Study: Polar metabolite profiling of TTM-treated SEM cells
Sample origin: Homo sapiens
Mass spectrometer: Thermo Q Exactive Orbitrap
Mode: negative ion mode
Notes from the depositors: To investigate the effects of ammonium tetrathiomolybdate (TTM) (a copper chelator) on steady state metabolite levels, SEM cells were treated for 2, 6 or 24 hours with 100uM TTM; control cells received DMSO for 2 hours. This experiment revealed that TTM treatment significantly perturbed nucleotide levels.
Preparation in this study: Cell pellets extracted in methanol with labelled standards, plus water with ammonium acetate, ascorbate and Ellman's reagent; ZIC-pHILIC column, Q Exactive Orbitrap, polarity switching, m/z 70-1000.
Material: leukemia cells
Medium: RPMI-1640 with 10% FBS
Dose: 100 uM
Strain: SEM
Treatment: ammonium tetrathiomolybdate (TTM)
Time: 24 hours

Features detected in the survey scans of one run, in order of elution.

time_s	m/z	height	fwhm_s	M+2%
183	365.044	3.2e5	8	-
183	123.045	2.2e5	36	-
184	152.971	2.5e6	29	-
184	168.030	2.3e6	14	-
184	392.985	2.0e6	18	9
184	228.051	1.2e6	12	-
184	196.061	1.0e6	23	-
184	273.061	8.3e5	13	-
184	469.055	6.4e5	10	-
184	151.005	6.4e5	60	-
184	319.969	5.3e5	22	-
184	197.056	5.1e5	13	-
184	274.983	4.5e5	16	-
184	245.030	4.2e5	14	-
184	295.045	2.9e5	39	-
184	258.061	2.7e5	30	-
184	233.066	2.4e5	10	-
184	552.019	2.3e5	10	-
184	296.077	2.1e5	34	-
184	287.077	2.1e5	15	-
185	275.040	2.5e6	18	-
185	183.029	1.3e6	17	-
185	168.966	7.6e5	29	-
185	413.029	5.4e5	8	-
185	125.024	5.0e5	46	-
185	282.061	5.0e5	25	-
185	211.061	4.0e5	16	-
185	289.056	3.3e5	44	-
185	264.072	2.6e5	9	-
185	118.030	2.5e5	54	-
187	231.050	9.0e5	18	-
187	234.061	7.3e5	15	-
187	381.059	2.9e5	18	-
187	236.056	2.7e5	42	-
187	331.067	2.7e5	34	-
187	109.029	2.4e5	32	-
187	348.995	2.1e5	9	-
188	124.991	3.2e6	12	-
188	243.050	1.4e6	25	-
188	551.017	1.3e6	8	-
